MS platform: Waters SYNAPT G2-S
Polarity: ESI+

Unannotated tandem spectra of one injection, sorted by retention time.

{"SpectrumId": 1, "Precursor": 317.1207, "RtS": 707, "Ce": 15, "Mz": [143.076,163.010,185.130,191.029,199.124,258.219,271.019,271.050,274.180,275.202,280.322,314.088,317.124], "i": [200,181,181,152,162,143,143,152,181,323,495,228,999]}

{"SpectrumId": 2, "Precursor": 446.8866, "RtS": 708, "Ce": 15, "Mz": [174.938,175.939,184.889,200.865,287.096,300.090], "i": [654,517,999,482,517,826]}

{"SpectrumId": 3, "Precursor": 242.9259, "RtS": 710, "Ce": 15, "Mz": [103.917,106.047,110.983,115.068,121.077,150.093,158.094,178.079,187.097,189.840,194.094,203.128,224.148,234.911], "i": [749,749,903,826,864,615,999,749,749,538,519,615,557,557]}

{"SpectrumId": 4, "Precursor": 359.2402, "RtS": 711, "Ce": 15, "Mz": [198.052,213.193,227.073,239.006,253.168,274.251,284.130,293.947,301.798,308.728,347.275,347.964,355.365,359.244], "i": [117,171,124,165,136,136,112,136,118,142,177,295,195,999]}

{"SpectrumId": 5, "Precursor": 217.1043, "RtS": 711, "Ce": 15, "Mz": [108.072,120.081,135.899,142.068,148.114,152.150,153.057,159.147,162.105,178.128,180.110,188.033,189.127,191.083], "i": [619,975,523,666,547,975,783,595,999,642,833,523,619,523]}

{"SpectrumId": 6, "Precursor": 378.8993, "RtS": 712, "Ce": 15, "Mz": [174.076,174.998,177.025,233.136,323.665,337.906,343.747], "i": [428,714,999,595,451,500,357]}

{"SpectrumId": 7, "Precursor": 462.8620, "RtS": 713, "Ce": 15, "Mz": [122.928,257.234,269.334,285.076,292.148,315.196,335.825,348.049,350.995,368.149,389.436,393.838,417.176,460.701], "i": [695,616,547,493,588,999,616,917,506,698,588,876,602,588]}

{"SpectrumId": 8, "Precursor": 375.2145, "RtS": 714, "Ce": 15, "Mz": [117.844,137.156,185.797,217.276,226.165,264.105,290.905,318.219,334.085,352.939,355.881,363.865,368.138,375.213], "i": [702,702,729,729,756,621,594,621,972,837,945,891,999,837]}

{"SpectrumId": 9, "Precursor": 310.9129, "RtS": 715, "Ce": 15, "Mz": [107.086,123.095,131.061,137.097,137.110,150.065,160.085,184.117,193.119,198.101,217.187,242.189,265.106], "i": [999,452,452,452,565,471,302,320,377,735,886,358,358]}

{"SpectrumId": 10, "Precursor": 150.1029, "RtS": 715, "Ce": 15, "Mz": [139.062], "i": [999]}

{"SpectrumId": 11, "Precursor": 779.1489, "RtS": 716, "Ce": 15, "Mz": [190.913,337.007,342.850,378.901,423.086,598.806,599.602,617.023,645.617,696.760,709.113,748.051,764.624,779.147], "i": [216,131,171,341,125,182,148,137,324,228,137,262,125,999]}

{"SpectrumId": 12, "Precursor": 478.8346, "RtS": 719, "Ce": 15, "Mz": [122.925,175.953,223.853,227.201,256.870,262.081,387.164,439.315,454.946], "i": [500,999,916,583,416,611,666,527,721]}

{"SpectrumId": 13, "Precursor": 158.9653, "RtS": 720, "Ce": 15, "Mz": [121.074,121.091,143.075,145.074,145.093,146.087,147.085], "i": [999,581,674,325,365,999,511]}

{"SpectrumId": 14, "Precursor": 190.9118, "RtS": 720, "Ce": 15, "Mz": [106.066,107.049,108.064,116.011,119.068,132.081,133.074,135.101,145.074,149.080,149.110,150.068,175.084,178.065], "i": [365,307,269,288,653,999,519,403,325,288,980,922,307,538]}

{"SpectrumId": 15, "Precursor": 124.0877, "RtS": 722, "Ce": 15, "Mz": [112.073,116.110,124.087,124.091], "i": [106,236,266,999]}

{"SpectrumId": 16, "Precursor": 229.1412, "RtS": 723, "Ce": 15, "Mz": [132.102,133.091,148.072,148.090,149.072,170.070,171.061,175.109,186.104,188.122,203.097,213.090,215.128], "i": [999,512,779,390,487,585,366,487,390,658,341,463,366]}

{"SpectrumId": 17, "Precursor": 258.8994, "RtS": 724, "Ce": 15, "Mz": [123.091,134.069,134.086,136.091,144.986,146.100,148.085,149.120,150.112,156.079,158.096,180.103,217.096,242.067], "i": [454,590,999,522,363,363,634,454,409,999,659,545,454,568]}

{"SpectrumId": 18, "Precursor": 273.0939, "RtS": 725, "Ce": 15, "Mz": [107.074,135.147,140.050,141.170,163.073,167.796,175.084,197.247,200.936,217.052,247.893,253.045,253.287,256.922], "i": [599,799,779,719,599,819,759,779,999,559,739,660,619,959]}

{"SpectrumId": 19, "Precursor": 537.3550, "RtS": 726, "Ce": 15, "Mz": [124.834,149.045,253.064,281.048,353.845,378.140,396.736,410.729,428.376,435.464,450.481,504.592,510.979,529.633], "i": [310,562,262,507,310,369,543,330,349,999,437,359,786,378]}

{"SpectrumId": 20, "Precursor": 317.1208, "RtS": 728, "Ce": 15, "Mz": [112.895,148.091,162.103,187.175,194.099,220.070,229.101,230.103,249.134,271.115,273.164,294.851,302.218,317.122], "i": [124,124,101,95,248,177,148,89,95,83,130,142,166,999]}

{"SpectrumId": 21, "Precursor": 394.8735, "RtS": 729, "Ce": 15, "Mz": [124.999,143.071,209.052,239.182,352.120,357.148], "i": [999,764,764,917,713,815]}

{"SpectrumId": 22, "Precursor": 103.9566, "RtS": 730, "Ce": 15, "Mz": [100.052,101.166,102.180], "i": [466,333,999]}

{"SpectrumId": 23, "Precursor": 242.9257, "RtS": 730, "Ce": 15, "Mz": [117.070,123.078,136.086,144.986,147.081,148.086,157.068,186.104,200.092,201.116,206.977,227.129,227.144,228.842], "i": [354,645,395,375,999,395,395,375,500,728,479,687,395,562]}

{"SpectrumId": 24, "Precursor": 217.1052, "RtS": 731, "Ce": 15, "Mz": [100.111,109.010,118.064,143.077,148.990,150.104,160.074,160.115,176.069,187.095,189.051,205.089], "i": [665,275,315,999,280,368,315,259,263,333,298,456]}

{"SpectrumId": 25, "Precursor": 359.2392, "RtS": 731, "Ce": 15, "Mz": [170.943,187.035,192.095,197.119,250.910,290.210,313.204,316.109,359.238], "i": [54,107,84,87,84,107,80,84,999]}

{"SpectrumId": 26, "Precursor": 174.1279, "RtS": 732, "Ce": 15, "Mz": [119.059,130.060,130.067,131.060,136.087,142.079,148.089,159.064,160.091,161.100,161.110], "i": [339,268,678,803,999,250,714,482,500,500,500]}

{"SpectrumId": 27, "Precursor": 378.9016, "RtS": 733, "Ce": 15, "Mz": [126.841,136.099,145.064,148.863,192.020,235.814,236.117,251.840,258.146,312.787,323.889,351.339,352.261,354.787], "i": [540,557,557,524,590,770,573,688,540,999,540,672,655,655]}

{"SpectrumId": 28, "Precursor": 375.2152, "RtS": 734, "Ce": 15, "Mz": [119.086,122.926,174.013,191.064,212.128,244.241,292.994,297.946,302.193,316.203,316.259,353.847], "i": [454,613,431,431,999,409,885,681,386,431,522,340]}

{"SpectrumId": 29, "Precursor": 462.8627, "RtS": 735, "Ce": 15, "Mz": [122.924,124.925,247.031,299.765,307.070,357.143,376.162,385.300,394.393], "i": [999,690,296,591,355,296,631,296,375]}

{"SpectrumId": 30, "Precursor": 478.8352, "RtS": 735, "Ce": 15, "Mz": [122.922,124.923,124.927,174.942,197.846,206.889,293.116,371.796,435.900,460.963,466.117], "i": [394,599,689,999,683,500,815,526,447,578,657]}

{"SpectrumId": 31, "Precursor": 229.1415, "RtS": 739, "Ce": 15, "Mz": [117.056,118.063,133.091,142.084,145.077,156.078,157.062,171.102,174.124,188.134,189.127,190.106,191.123,220.147], "i": [563,615,666,589,563,384,384,435,717,897,999,384,871,410]}

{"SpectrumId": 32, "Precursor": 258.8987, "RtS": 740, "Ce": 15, "Mz": [123.081,129.128,148.111,162.093,165.063,175.121,186.098,202.129,229.143,231.137,245.164], "i": [568,881,372,387,353,999,568,705,764,333,372]}

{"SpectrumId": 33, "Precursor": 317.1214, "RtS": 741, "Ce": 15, "Mz": [100.939,124.990,134.043,138.029,147.117,153.090,214.116,235.025,246.228,267.881,280.869,284.940,294.832,317.119], "i": [451,340,328,610,410,387,692,481,516,633,375,504,399,999]}

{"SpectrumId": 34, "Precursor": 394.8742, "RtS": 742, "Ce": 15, "Mz": [121.912,176.893,240.024,279.044,303.350,351.024], "i": [593,500,322,557,999,442]}

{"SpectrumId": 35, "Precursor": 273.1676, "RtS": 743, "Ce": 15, "Mz": [104.053,109.053,130.067,131.061,132.102,151.098,158.100,176.079,181.087,188.143,233.131,238.010,253.085,273.168], "i": [591,520,732,225,420,376,366,366,352,324,506,211,225,999]}

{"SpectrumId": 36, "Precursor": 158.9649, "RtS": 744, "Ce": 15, "Mz": [106.007,142.063,142.104,143.072,147.055,147.078,147.084], "i": [384,590,512,426,999,378,506]}

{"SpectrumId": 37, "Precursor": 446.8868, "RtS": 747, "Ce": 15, "Mz": [106.953,158.963,168.987,231.087,242.929,258.049,278.925,311.660,311.859,311.932,368.683], "i": [690,999,220,235,615,455,206,294,206,235,294]}

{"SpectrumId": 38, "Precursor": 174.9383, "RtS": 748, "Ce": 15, "Mz": [117.056,130.066,133.088,136.024,146.071,147.068,147.095,159.105,160.091,161.086,161.107,163.035,164.041], "i": [187,325,275,999,262,350,250,262,549,175,475,237,237]}

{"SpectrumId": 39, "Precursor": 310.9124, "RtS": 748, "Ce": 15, "Mz": [157.074,223.144,253.191], "i": [791,999,625]}

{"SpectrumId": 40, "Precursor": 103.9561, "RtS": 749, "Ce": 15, "Mz": [101.172,102.155], "i": [863,999]}

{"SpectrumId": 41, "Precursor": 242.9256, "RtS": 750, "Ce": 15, "Mz": [126.103,130.066,131.947,143.983,149.103,161.096,162.101,172.111,173.003,175.114,184.113,204.148,215.130,218.825], "i": [477,545,500,818,954,545,477,636,631,454,454,999,454,454]}

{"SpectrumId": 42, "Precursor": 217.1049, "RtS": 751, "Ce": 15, "Mz": [106.045,110.072,124.115,136.086,143.072,146.086,148.099,152.058,158.070,158.098,176.107,177.127,191.995,203.095], "i": [511,368,349,859,859,349,441,534,325,651,441,465,999,627]}

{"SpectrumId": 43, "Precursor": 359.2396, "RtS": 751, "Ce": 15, "Mz": [120.090,159.080,164.955,174.071,200.109,244.928,266.168,270.755,302.113,315.145,325.738,344.231,352.216,359.243], "i": [76,143,118,70,77,84,99,73,73,70,99,59,169,999]}

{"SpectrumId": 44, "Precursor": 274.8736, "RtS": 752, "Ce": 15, "Mz": [105.072,109.105,131.036,171.037,173.053,174.105,180.083,182.094,201.043,201.048,206.172,224.282,245.991,259.180], "i": [752,202,258,314,400,325,236,258,999,342,438,505,325,269]}

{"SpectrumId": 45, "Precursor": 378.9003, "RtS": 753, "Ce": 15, "Mz": [112.915,158.970,159.997,172.863,185.150,237.727,246.890,256.844,291.860,315.759,319.003,336.959,341.017,376.947], "i": [564,628,774,951,790,595,677,580,628,999,532,644,612,548]}

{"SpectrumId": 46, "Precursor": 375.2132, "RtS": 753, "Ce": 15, "Mz": [132.850,174.014,178.987,191.996,202.879,204.906,215.105,225.226,248.237,263.828,265.072,341.168,351.246,375.212], "i": [679,605,526,605,868,999,631,552,552,552,841,552,920,868]}

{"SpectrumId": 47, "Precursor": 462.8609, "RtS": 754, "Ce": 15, "Mz": [108.951,122.925,176.937,191.985,201.199,296.239,307.197,327.295,357.154,404.162,406.820], "i": [219,728,506,210,197,210,271,592,506,999,407]}

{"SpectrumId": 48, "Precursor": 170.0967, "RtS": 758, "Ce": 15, "Mz": [100.031,100.114,116.063,144.078,150.091,151.100,152.062,153.072,154.059,154.081,156.079,159.102,170.100], "i": [143,105,150,126,120,173,113,354,143,173,120,173,999]}

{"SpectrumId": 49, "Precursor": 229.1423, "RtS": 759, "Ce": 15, "Mz": [128.051,132.067,144.081,149.076,159.064,175.122,207.770,216.136,217.084,226.137], "i": [365,400,999,596,442,288,288,346,288,269]}

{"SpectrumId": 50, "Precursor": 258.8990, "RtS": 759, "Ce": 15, "Mz": [103.055,151.090,161.092,170.098,175.090,175.099,177.087,181.120,199.126,200.077,201.100,204.179,206.189,216.100], "i": [590,999,409,454,613,772,386,454,431,477,772,522,545,522]}

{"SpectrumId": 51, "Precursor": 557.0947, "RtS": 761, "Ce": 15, "Mz": [105.848,129.096,272.940,281.811,372.231,395.948,412.708,430.456,449.377,469.023,503.816,505.402,557.090,557.099], "i": [535,585,585,621,658,828,767,999,573,658,792,707,695,838]}

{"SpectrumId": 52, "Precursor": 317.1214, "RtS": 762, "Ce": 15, "Mz": [133.089,145.102,148.019,151.119,182.100,187.107,199.136,219.098,242.884,252.122,261.708,299.099,302.804,317.120], "i": [284,502,330,474,327,689,373,460,445,388,373,330,445,999]}

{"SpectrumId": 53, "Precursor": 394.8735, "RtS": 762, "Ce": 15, "Mz": [117.059,118.954,123.943,152.959,190.175,199.149,322.067,350.290,351.227,357.145,389.292], "i": [799,425,475,450,649,475,749,999,974,649,549]}

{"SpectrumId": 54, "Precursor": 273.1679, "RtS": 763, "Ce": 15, "Mz": [110.072,149.046,151.072,159.094,167.992,173.084,174.126,176.146,216.098,230.196,237.141,256.266,259.111,273.172], "i": [155,202,294,175,175,312,257,147,303,330,220,266,220,999]}

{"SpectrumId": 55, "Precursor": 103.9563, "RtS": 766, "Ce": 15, "Mz": [103.607], "i": [999]}

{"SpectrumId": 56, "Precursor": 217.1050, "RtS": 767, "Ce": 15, "Mz": [117.058,118.071,121.089,145.103,158.076,172.088,174.103,174.112,177.114,217.104], "i": [545,424,818,576,818,727,636,999,848,598]}

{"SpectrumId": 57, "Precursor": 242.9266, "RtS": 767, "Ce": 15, "Mz": [107.088,124.087,131.062,131.090,135.080,143.062,149.084,154.106,172.114,173.108,187.119,187.125,198.104,211.095], "i": [591,999,400,387,387,979,530,816,510,836,866,567,449,979]}

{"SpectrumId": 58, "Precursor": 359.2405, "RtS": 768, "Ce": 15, "Mz": [132.984,156.043,172.891,181.067,251.047,268.299,287.245,332.206,356.303,359.240], "i": [44,51,71,49,55,42,38,98,35,999]}

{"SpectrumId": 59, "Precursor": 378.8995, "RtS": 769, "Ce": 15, "Mz": [111.886,113.057,129.144,137.097,179.988,184.886,188.074,231.982,258.945,262.859,269.894,313.132,357.189,363.118], "i": [548,999,644,628,677,693,579,822,693,596,790,580,580,693]}

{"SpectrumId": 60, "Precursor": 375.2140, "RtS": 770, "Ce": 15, "Mz": [130.030,163.043,183.099,209.130,232.190,235.113,270.784,333.304,337.071,352.303,352.779,353.346,362.202,370.039], "i": [396,396,565,396,264,264,396,999,452,302,396,867,302,358]}

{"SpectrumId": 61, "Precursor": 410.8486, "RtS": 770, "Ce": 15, "Mz": [122.925,238.878,240.049,308.191,370.098,384.718], "i": [869,999,652,782,999,956]}

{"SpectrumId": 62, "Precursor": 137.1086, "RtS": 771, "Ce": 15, "Mz": [105.056,110.078,121.039,123.078,137.107], "i": [355,688,333,999,511]}

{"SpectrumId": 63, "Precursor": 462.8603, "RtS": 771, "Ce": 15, "Mz": [106.952,112.991,118.998,122.927,123.054,124.923,171.167,184.888,194.961,246.976,301.094,355.085,405.266,440.233], "i": [431,431,431,999,954,704,363,409,500,386,590,386,409,477]}

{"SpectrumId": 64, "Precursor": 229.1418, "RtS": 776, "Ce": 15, "Mz": [106.041,136.023,142.081,147.090,149.110,174.128,188.125,189.115,213.110,229.143], "i": [440,254,311,428,222,444,301,491,285,999]}

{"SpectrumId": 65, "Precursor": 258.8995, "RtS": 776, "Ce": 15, "Mz": [105.072,109.076,134.072,137.073,146.858,162.082,175.122,187.126,201.149,202.128,235.089,246.099], "i": [468,999,812,749,812,500,812,562,937,718,687,528]}

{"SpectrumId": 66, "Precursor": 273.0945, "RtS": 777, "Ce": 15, "Mz": [125.111,141.813,150.079,150.103,157.140,165.056,165.166,192.919,193.223,216.926,225.823,256.154,256.958,267.104], "i": [917,704,999,604,557,639,639,639,540,704,508,590,606,901]}

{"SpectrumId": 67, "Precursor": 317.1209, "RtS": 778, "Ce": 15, "Mz": [120.949,121.915,123.004,165.862,192.073,203.094,204.180,210.172,244.167,284.152,294.026,312.278], "i": [999,627,441,372,651,372,953,483,465,558,418,348]}

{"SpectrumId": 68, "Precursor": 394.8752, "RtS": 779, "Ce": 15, "Mz": [122.927,238.935,341.397], "i": [612,999,677]}

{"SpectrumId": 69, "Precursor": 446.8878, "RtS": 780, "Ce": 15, "Mz": [108.949,159.208,174.941,238.176,254.094,311.932,379.037,403.196,404.211], "i": [777,389,694,551,500,416,999,999,444]}

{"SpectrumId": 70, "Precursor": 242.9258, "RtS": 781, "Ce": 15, "Mz": [118.064,122.003,122.913,124.115,130.904,151.856,161.110,168.823,173.125,174.133,177.115,185.103,216.003,226.159], "i": [403,671,999,537,432,462,432,403,597,447,492,388,701,418]}

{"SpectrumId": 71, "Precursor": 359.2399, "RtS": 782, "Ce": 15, "Mz": [158.963,167.087,175.983,213.068,217.060,242.911,279.877,293.143,320.200,330.944,343.987,345.775,359.237,359.244], "i": [99,120,66,124,116,132,108,124,70,75,87,161,999,613]}

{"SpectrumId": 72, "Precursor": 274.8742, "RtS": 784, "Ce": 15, "Mz": [108.056,109.076,121.063,148.102,162.132,173.052,175.085,175.111,175.123,178.081,183.040,201.046,216.173,218.184], "i": [227,261,272,500,250,272,670,329,318,227,522,999,238,329]}

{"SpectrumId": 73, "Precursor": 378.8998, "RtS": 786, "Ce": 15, "Mz": [127.082,138.972,159.056,195.003,198.101,210.266,255.123,257.183,278.927,336.160,337.207,344.722,347.762,365.316], "i": [625,510,828,542,685,542,970,542,913,771,571,856,599,999]}

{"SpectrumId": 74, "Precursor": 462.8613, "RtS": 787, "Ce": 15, "Mz": [122.924,197.087,215.222,221.940,267.215,285.152,287.156,290.082,316.745,320.071,330.277,367.897,370.113,403.945], "i": [999,299,517,207,310,207,299,379,539,276,241,368,287,448]}

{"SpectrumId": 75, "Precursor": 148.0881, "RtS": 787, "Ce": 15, "Mz": [105.956,120.083,121.077,132.081,137.049,148.087], "i": [999,809,530,502,614,502]}

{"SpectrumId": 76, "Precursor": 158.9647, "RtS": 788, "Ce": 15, "Mz": [106.053,115.054,121.078,131.061,132.085,143.070,143.075], "i": [772,413,796,374,468,594,999]}

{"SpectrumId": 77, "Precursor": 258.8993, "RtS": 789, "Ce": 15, "Mz": [120.011,127.124,134.072,135.106,150.077,152.914,161.071,166.172,172.114,198.102,204.988,214.191,219.135,248.305], "i": [670,469,357,514,402,781,354,447,999,335,982,402,580,357]}

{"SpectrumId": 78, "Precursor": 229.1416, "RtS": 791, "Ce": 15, "Mz": [107.061,124.086,124.092,127.841,131.062,149.082,150.151,151.096,156.054,156.205,189.115,199.139,213.117,229.145], "i": [602,415,484,465,506,780,424,999,602,520,465,520,410,684]}

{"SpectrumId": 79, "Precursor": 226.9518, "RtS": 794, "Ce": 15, "Mz": [115.017,119.071,134.097,148.088,148.193,157.065,169.907,170.075,172.090,187.031,189.116,200.145,203.075,213.112], "i": [219,238,295,866,390,371,238,266,200,200,542,219,190,999]}

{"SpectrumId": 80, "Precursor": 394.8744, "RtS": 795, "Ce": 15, "Mz": [104.051,122.926,124.011,149.071,169.043,213.118,229.083,254.132,255.942,297.062,305.722,312.084,341.251,374.224], "i": [699,999,427,357,271,728,271,442,428,300,271,328,257,300]}

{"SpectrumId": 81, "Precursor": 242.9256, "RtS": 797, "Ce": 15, "Mz": [124.087,127.918,139.941,165.115,179.973,183.075,193.911,197.921,203.090,204.103,204.120,211.839,212.881,214.135], "i": [999,515,410,775,912,423,423,555,581,436,568,528,727,515]}

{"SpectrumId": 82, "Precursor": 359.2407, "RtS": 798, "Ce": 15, "Mz": [109.075,112.048,137.156,158.964,186.918,217.088,218.121,266.980,268.302,290.972,302.670,306.280,318.808,359.242], "i": [37,39,34,51,34,63,37,34,70,41,51,44,66,999]}

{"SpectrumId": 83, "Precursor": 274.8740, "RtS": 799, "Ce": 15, "Mz": [105.071,106.067,133.079,144.080,147.079,151.808,173.072,175.124,176.148,180.081,194.093,194.933,200.096,201.044], "i": [850,744,553,872,638,595,553,872,574,999,595,723,574,872]}

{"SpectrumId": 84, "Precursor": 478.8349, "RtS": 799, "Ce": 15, "Mz": [122.925,123.071,124.926,140.060,174.940,190.913,190.968,258.900,286.955,311.294,371.157,371.165,410.155,477.247], "i": [999,162,789,175,209,128,169,229,169,202,186,245,162,175]}

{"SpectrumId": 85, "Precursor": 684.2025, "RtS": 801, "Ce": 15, "Mz": [147.065,207.033,221.087,267.000,281.052,324.989,341.018,343.013,355.071,356.071,429.086,429.094,430.092,431.081], "i": [162,441,341,330,209,162,999,151,353,165,506,202,274,154]}

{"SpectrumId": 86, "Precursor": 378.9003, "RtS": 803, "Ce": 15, "Mz": [107.061,148.088,172.088,176.065,199.098,210.102,213.113,216.125,217.112,238.097,255.134,336.190,337.192,339.158], "i": [536,840,855,710,927,811,579,710,666,797,551,999,563,565]}

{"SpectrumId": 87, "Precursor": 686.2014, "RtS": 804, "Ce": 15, "Mz": [198.941,237.917,238.799,274.845,398.313,400.717,459.277,473.491,507.168,545.666,557.704,597.026,661.318,674.612], "i": [577,816,661,689,535,703,915,676,689,999,661,647,886,577]}

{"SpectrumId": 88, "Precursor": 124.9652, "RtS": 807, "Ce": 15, "Mz": [108.246], "i": [999]}

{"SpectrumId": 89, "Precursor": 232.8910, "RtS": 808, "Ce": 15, "Mz": [118.924,132.905,136.891,150.912,152.905,154.906,155.153,163.925,167.938,188.041,192.124,195.909,197.054,204.849], "i": [554,579,390,779,950,487,439,390,657,729,999,414,707,390]}

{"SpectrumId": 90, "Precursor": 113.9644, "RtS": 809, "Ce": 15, "Mz": [100.109,101.525,103.942,106.393], "i": [817,635,999,797]}

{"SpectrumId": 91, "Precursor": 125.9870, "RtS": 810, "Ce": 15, "Mz": [100.724,102.103], "i": [999,500]}
